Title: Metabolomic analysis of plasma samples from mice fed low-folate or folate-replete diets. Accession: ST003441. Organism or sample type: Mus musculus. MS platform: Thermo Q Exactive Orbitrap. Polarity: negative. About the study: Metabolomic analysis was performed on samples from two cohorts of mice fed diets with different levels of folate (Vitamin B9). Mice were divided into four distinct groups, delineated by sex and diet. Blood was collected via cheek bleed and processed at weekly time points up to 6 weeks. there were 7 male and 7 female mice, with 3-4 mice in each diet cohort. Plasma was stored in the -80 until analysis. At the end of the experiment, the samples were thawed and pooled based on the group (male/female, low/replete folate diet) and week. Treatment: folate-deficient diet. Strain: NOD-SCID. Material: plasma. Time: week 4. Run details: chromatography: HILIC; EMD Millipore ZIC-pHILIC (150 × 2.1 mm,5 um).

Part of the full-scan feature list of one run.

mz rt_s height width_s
260.207 97 9.3e4 5
98.398 98 4.6e5 18
746.516 98 4.3e5 23
323.190 98 4.3e5 13
738.512 98 3.8e5 21
909.556 98 3.7e5 17
91.065 98 3.6e5 10
357.281 98 3.6e5 16
473.365 98 3.5e5 21
780.561 98 3.2e5 11
93.621 98 3.2e5 17
439.275 98 3.2e5 22
288.239 98 3.1e5 12
726.515 98 2.8e5 18
96.288 98 2.8e5 16
98.510 98 2.5e5 23
723.497 98 2.4e5 13
483.300 98 2.2e5 13
129.056 98 2.0e5 8
95.283 98 1.4e5 21
469.285 98 1.4e5 8
96.286 98 1.2e5 10
339.328 100 3.3e5 17
761.551 100 3.1e5 17
281.372 100 3.0e5 17
695.470 100 2.9e5 13
740.527 100 2.9e5 10
329.192 100 2.7e5 28
575.472 100 2.7e5 12
90.952 100 2.4e5 11
714.513 100 2.3e5 7
224.179 100 2.2e5 5
897.609 100 1.9e5 7
93.732 100 1.6e5 13
784.591 100 1.5e5 7
791.549 100 1.5e5 7
96.735 100 1.2e5 8
449.365 101 4.5e5 9
395.248 101 4.2e5 18
337.206 101 4.1e5 11
252.206 101 3.6e5 14
70.314 101 3.2e5 15
571.168 101 2.6e5 11
725.515 101 2.2e5 10
98.396 101 2.0e5 14
822.581 102 4.6e5 38
297.281 102 4.5e5 17
388.156 102 3.8e5 15
325.218 102 3.4e5 7
367.217 102 3.3e5 18
832.576 102 2.7e5 20
386.238 102 2.5e5 10
425.259 102 2.2e5 20
767.549 102 2.2e5 30
499.381 102 2.2e5 14
750.550 102 2.0e5 23
205.160 103 3.9e5 6
222.163 103 3.6e5 25
699.500 103 3.5e5 21
443.318 104 3.7e5 15
747.521 104 3.0e5 25
196.985 104 2.4e5 14
71.013 104 2.4e5 10
447.135 105 4.6e5 13
255.339 105 4.6e5 11
231.168 105 4.5e5 10
763.567 105 4.4e5 26
255.255 105 3.8e5 6
367.287 105 3.5e5 15
566.328 105 3.4e5 21
421.333 105 2.9e5 16
94.069 105 2.9e5 33
91.178 105 1.5e5 32
766.545 106 4.5e5 21
501.301 106 3.0e5 16
210.163 106 2.8e5 13
790.545 106 2.7e5 29
517.391 106 2.0e5 17
213.186 108 4.7e5 13
608.358 108 4.3e5 26
247.171 108 3.5e5 10
742.542 108 3.3e5 18
393.303 108 2.8e5 7
265.181 108 2.8e5 9
389.271 108 2.5e5 10
283.229 108 2.5e5 6
956.607 108 2.5e5 11
277.146 108 2.1e5 6
508.278 108 1.9e5 15
391.286 109 3.4e5 10
461.328 109 3.3e5 11
195.176 109 2.8e5 7
377.201 109 2.8e5 8
577.377 109 2.7e5 19
471.349 109 2.7e5 22
319.229 109 2.7e5 7
240.162 109 1.8e5 8
492.311 110 3.9e5 25
463.344 110 3.3e5 17
849.608 110 2.8e5 46
540.332 110 2.1e5 23
773.539 110 1.8e5 6
774.547 110 1.8e5 13
78.958 110 1.7e5 23
224.179 110 1.7e5 11
78.959 110 1.6e5 24
433.205 110 1.6e5 7
504.310 110 1.5e5 21
267.161 110 1.5e5 14
792.548 110 1.4e5 11
784.591 110 1.3e5 26
211.171 111 4.5e5 15
469.366 111 4.4e5 13
193.091 111 4.3e5 7
484.259 111 3.6e5 18
98.398 111 3.5e5 7
419.318 111 3.3e5 16
496.282 111 2.9e5 14
419.258 111 2.6e5 34
209.119 111 2.5e5 8
91.065 111 2.2e5 9
93.035 111 1.6e5 6
578.349 111 1.3e5 20
559.337 112 4.0e5 25
269.140 112 3.5e5 11
598.374 112 3.3e5 14
339.255 112 3.0e5 13
221.086 112 2.9e5 6
183.103 112 2.6e5 16
490.295 112 2.6e5 21
315.255 112 2.1e5 9
567.331 112 1.9e5 14
507.254 112 1.9e5 15
226.182 112 1.8e5 17
570.344 113 4.3e5 25
252.161 113 3.7e5 8
610.376 113 3.6e5 29
371.209 113 3.4e5 9
932.604 113 2.5e5 15
251.130 113 1.8e5 13
722.518 113 1.8e5 14
297.048 113 1.6e5 234
989.665 113 1.6e5 15
911.570 113 1.6e5 15
714.514 113 1.6e5 9
672.472 113 1.3e5 22
219.140 113 1.2e5 5
250.145 114 4.2e5 10
550.316 114 3.1e5 22
482.241 114 2.7e5 17
149.097 114 2.6e5 11
930.586 114 2.4e5 16
613.396 114 1.9e5 10
429.302 114 1.8e5 10
181.124 114 1.8e5 9
98.510 114 1.6e5 10
228.161 114 1.5e5 8
508.342 114 1.5e5 8
554.349 114 1.5e5 18
568.365 114 1.5e5 20
250.195 114 1.1e5 15
268.156 114 9.7e4 9
149.010 116 4.4e5 8
483.253 116 4.4e5 20
579.392 116 3.9e5 21
952.576 116 2.6e5 14
503.301 116 2.2e5 15
287.223 116 2.1e5 11
423.253 116 2.0e5 18
270.172 116 2.0e5 9
595.291 116 2.0e5 9
893.580 116 1.8e5 17
485.267 116 1.6e5 13
436.284 116 1.6e5 15
227.166 116 1.3e5 20
109.977 116 1.1e5 9
220.147 116 1.1e5 399
957.610 116 1.0e5 8
211.134 117 4.5e5 10
407.221 117 4.0e5 21
520.342 117 3.7e5 25
199.134 117 3.3e5 8
431.220 117 3.0e5 14
365.141 117 2.3e5 7
492.251 117 2.2e5 16
327.255 117 1.9e5 13
201.150 117 1.7e5 7
740.526 117 1.6e5 8
542.310 117 1.4e5 22
139.084 117 9.2e4 10
904.575 118 3.1e5 20
479.299 118 2.9e5 23
166.041 118 2.2e5 9
725.516 118 1.8e5 23
179.092 118 1.7e5 10
156.116 118 1.7e5 10
125.001 118 1.6e5 9
910.559 118 1.3e5 9
283.192 118 1.1e5 11
224.130 119 4.7e5 8
578.312 119 3.9e5 24
325.239 119 3.1e5 9
121.102 119 2.8e5 7
369.157 119 2.4e5 9
162.116 119 2.4e5 7
528.295 119 2.0e5 17
542.347 119 1.7e5 18
568.328 119 1.6e5 17
73.030 119 9.4e4 7
555.316 120 4.7e5 22
177.093 120 2.4e5 7
238.073 120 2.2e5 3
874.621 120 1.4e5 29
780.560 120 1.3e5 20
506.326 120 1.2e5 7
933.609 120 1.1e5 11
90.954 121 3.1e5 31
203.129 121 2.6e5 6
147.118 121 2.2e5 8
375.186 121 2.1e5 12
245.049 121 1.9e5 9
256.192 121 1.7e5 7
170.119 121 1.6e5 9
233.155 121 1.1e5 230
171.067 121 8.2e4 6
345.208 123 1.9e5 13
277.145 123 1.6e5 10
333.208 123 1.5e5 6
367.141 123 1.4e5 6
197.119 123 9.9e4 16
299.224 123 8.9e4 7
157.051 123 8.7e4 7
187.089 124 1.2e5 7
181.088 124 8.3e4 54
632.360 124 7.8e4 5
213.093 125 3.9e5 7
187.098 125 2.6e5 7
321.193 125 1.7e5 6
248.974 125 1.3e5 9
583.258 126 4.6e5 9
309.208 126 3.5e5 8
225.150 126 2.4e5 9
154.100 126 2.2e5 6
91.066 126 1.4e5 12
381.205 126 1.3e5 39
243.174 126 1.1e5 5
130.931 126 9.8e4 7
519.750 126 8.6e4 6
489.324 126 8.4e4 10
415.199 127 2.5e5 7
238.109 127 2.4e5 244
295.192 127 2.3e5 9
207.067 127 2.2e5 6
425.232 127 1.8e5 14
222.081 127 1.4e5 5
347.154 127 1.2e5 7
236.106 127 1.1e5 218
292.129 127 1.1e5 10
145.124 127 1.0e5 7
305.144 127 1.0e5 5
93.621 127 9.6e4 20
231.124 127 7.0e4 7
142.100 128 2.7e5 6
405.266 128 2.2e5 10
169.087 128 1.6e5 14
229.145 128 1.5e5 13
295.157 128 1.5e5 7
263.202 128 1.3e5 5
387.204 128 1.2e5 6
792.546 128 1.0e5 12
213.078 128 8.1e4 14
327.219 128 8.0e4 7
240.125 128 7.6e4 7
668.402 129 4.4e5 8
173.119 129 4.1e5 7
245.140 129 2.5e5 6
297.208 129 1.4e5 9
201.114 129 1.1e5 14
305.177 129 1.1e5 5
216.125 131 4.1e5 5
142.070 131 3.9e5 3
153.020 131 3.5e5 9
249.187 131 3.4e5 6
263.150 131 3.4e5 6
376.227 131 3.1e5 8
127.077 131 2.7e5 6
303.128 131 2.6e5 6
271.192 131 2.3e5 6
246.114 131 2.0e5 6
813.740 131 1.9e5 7
145.087 131 1.8e5 7
196.099 131 1.6e5 9
344.209 131 1.5e5 7
273.172 131 1.5e5 8
154.088 131 1.5e5 9
153.092 131 1.4e5 17
299.187 131 1.3e5 5
246.208 131 1.3e5 8
212.130 131 1.3e5 6
175.098 131 1.2e5 5
249.150 131 1.2e5 12
271.156 131 1.1e5 9
184.098 131 1.1e5 6
377.271 131 1.1e5 5
177.165 131 1.1e5 7
379.141 131 1.0e5 14
285.171 131 1.0e5 12
298.185 131 9.7e4 6
909.469 131 9.5e4 13
155.072 131 6.8e4 37
128.085 132 4.2e5 3
321.139 132 4.0e5 5
269.176 132 4.0e5 5
179.035 132 3.7e5 6
229.156 132 3.6e5 7
258.172 132 3.1e5 7
188.039 132 3.1e5 5
380.258 132 3.1e5 7
185.028 132 2.5e5 10
99.009 132 2.0e5 5
227.130 132 1.7e5 8
189.114 132 1.7e5 6
279.161 132 1.5e5 8
149.061 132 1.4e5 6
297.172 132 1.3e5 8
244.156 132 1.2e5 5
243.124 132 1.1e5 7
185.082 132 9.7e4 30
227.093 132 9.5e4 9
211.098 132 7.8e4 17
191.108 132 6.0e4 7
298.167 133 3.0e5 6
267.161 133 3.0e5 7
329.031 133 2.5e5 8
427.258 133 1.8e5 7
163.040 133 1.7e5 14
236.093 133 1.6e5 12
410.196 133 1.6e5 6
214.085 133 1.3e5 5
619.052 133 1.2e5 9
199.098 133 1.1e5 13
575.572 133 1.1e5 6
171.067 133 1.0e5 14
347.136 133 1.0e5 3
215.093 133 7.2e4 16
209.155 133 6.8e4 9
319.123 133 6.7e4 14
491.339 133 6.4e4 6
135.045 133 5.9e4 30
243.161 134 3.5e5 15
125.900 134 1.7e5 8
429.178 134 1.5e5 6
400.199 134 1.3e5 6
242.050 134 1.2e5 13
217.109 134 1.1e5 13
261.135 134 1.0e5 9
164.072 134 8.5e4 18
328.123 135 1.1e5 12
199.080 135 5.1e4 6
764.529 136 5.9e4 35
881.525 136 4.7e4 8
911.569 136 4.5e4 12
151.077 136 3.7e4 6
295.131 138 2.1e5 16
182.046 138 2.0e5 14
321.148 138 1.9e5 15
345.157 138 8.5e4 9
129.051 138 5.6e4 7
873.676 138 5.5e4 21
91.055 138 4.9e4 8
138.056 138 4.7e4 13
758.574 138 4.6e4 40
790.544 138 4.5e4 13
201.077 139 6.7e4 65
131.060 139 5.3e4 14
232.024 140 1.2e5 14
98.398 140 8.4e4 11
834.527 140 6.4e4 49
545.295 140 4.9e4 23
722.518 140 3.9e4 11
114.056 140 3.7e4 11
125.097 140 3.7e4 12
146.025 141 1.7e5 13
763.518 141 4.5e4 25
105.056 141 4.4e4 13
198.078 141 3.9e4 15
226.182 141 3.5e4 11
249.136 142 4.8e4 16
111.045 142 4.5e4 77
330.195 142 3.6e4 9
203.093 142 3.5e4 14
184.062 142 3.4e4 9
223.030 143 2.8e5 31
91.066 143 7.7e4 21
213.964 143 6.3e4 7
420.334 143 5.4e4 26
128.072 143 3.6e4 12
199.008 145 1.0e5 14
203.003 145 4.6e4 7
125.900 146 1.8e5 21
